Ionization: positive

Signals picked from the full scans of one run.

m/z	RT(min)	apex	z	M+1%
284.914	14.01	2.8e1	-	-
536.531	14.01	5.1e0	-	-
443.333	14.02	8.1e0	-	-
751.523	14.02	8.1e0	-	-
254.881	14.02	5.5e0	-	-
178.993	14.04	1.5e1	-	-
156.993	14.04	1.3e1	-	-
466.276	14.04	1.1e1	-	-
241.893	14.05	2.3e1	-	-
186.984	14.05	2.9e1	-	-
539.202	14.06	1.1e1	-	-
619.458	14.06	8.1e0	-	-
154.977	14.07	1.7e1	-	-
117.969	14.07	1.5e1	-	-
124.966	14.07	8.1e0	-	-
223.998	14.08	2.9e1	-	-
142.995	14.08	2.0e1	-	-
524.533	14.09	5.1e0	-	-
570.463	14.10	1.8e1	-	-
352.324	14.10	7.1e0	-	-
140.959	14.10	1.2e1	-	-
531.412	14.10	5.1e0	-	-
141.985	14.11	4.4e1	-	-
256.922	14.11	1.6e1	-	-
114.020	14.11	8.1e0	-	-
245.891	14.13	2.7e1	-	-
144.985	14.13	1.6e1	-	-
117.964	14.13	9.1e0	-	-
113.968	14.14	1.9e1	-	-
165.994	14.14	1.7e1	-	-
144.993	14.14	1.4e1	-	-
183.979	14.14	1.0e1	-	-
551.543	14.14	4.1e0	-	-
658.505	14.15	1.7e1	-	-
606.626	14.15	8.1e0	-	-
270.106	14.16	2.5e1	-	-
156.999	14.16	1.1e1	-	-
112.118	14.16	7.1e0	-	-
273.179	14.16	7.1e0	-	-
703.562	14.16	8.1e0	-	-
531.395	14.17	9.1e0	-	-
167.988	14.17	7.1e0	-	-
338.361	14.18	8.5e0	-	-
311.269	14.19	2.6e1	-	-
448.271	14.19	2.2e1	-	-
125.970	14.19	1.0e1	-	-
101.966	14.19	8.1e0	-	-
568.582	14.19	5.1e0	-	-
467.268	14.20	7.1e0	-	-
746.570	14.21	5.1e0	-	-
100.961	14.21	8.1e0	-	-
109.521	14.21	5.1e0	-	-
536.538	14.21	5.1e0	-	-
566.579	14.22	7.1e0	-	-
223.995	14.23	3.8e1	-	-
114.016	14.23	1.6e1	-	-
244.893	14.23	1.0e1	-	-
141.965	14.24	3.5e1	-	-
570.470	14.24	1.3e1	-	-
702.539	14.24	1.0e1	-	-
245.884	14.25	2.5e1	-	-
630.605	14.25	8.1e0	-	-
526.471	14.27	1.7e1	-	-
101.012	14.27	1.4e1	-	-
149.035	14.27	7.1e0	-	-
141.992	14.28	3.4e1	-	-
241.897	14.28	2.2e1	1	14
448.261	14.28	1.9e1	-	-
100.015	14.28	1.9e1	-	-
102.130	14.28	9.7e0	-	-
282.912	14.28	7.1e0	-	-
145.962	14.29	2.6e1	-	-
313.915	14.29	1.0e1	-	-
618.617	14.30	8.1e0	-	-
715.212	14.30	8.1e0	-	-
137.972	14.31	1.1e1	-	-
186.987	14.32	4.5e1	-	-
138.982	14.32	1.2e1	-	-
284.919	14.32	3.0e1	-	-
509.400	14.33	6.1e0	-	-
448.269	14.34	1.4e1	-	-
550.548	14.34	8.1e0	-	-
311.273	14.35	1.9e1	-	-
538.544	14.35	1.1e1	-	-
636.670	14.35	5.1e0	-	-
443.340	14.36	1.3e1	-	-
338.352	14.37	1.1e1	-	-
271.105	14.37	9.0e0	-	-
113.519	14.37	7.1e0	-	-
141.959	14.38	2.5e1	-	-
466.275	14.38	1.9e1	-	-
476.440	14.38	6.1e0	-	-
286.907	14.38	1.0e1	-	-
138.978	14.39	1.3e1	-	-
293.905	14.39	7.1e0	-	-
594.577	14.41	1.2e1	-	-
182.967	14.42	4.3e1	-	-
377.329	14.42	1.1e1	-	-
538.541	14.42	1.0e1	-	-
614.481	14.42	8.1e0	-	-
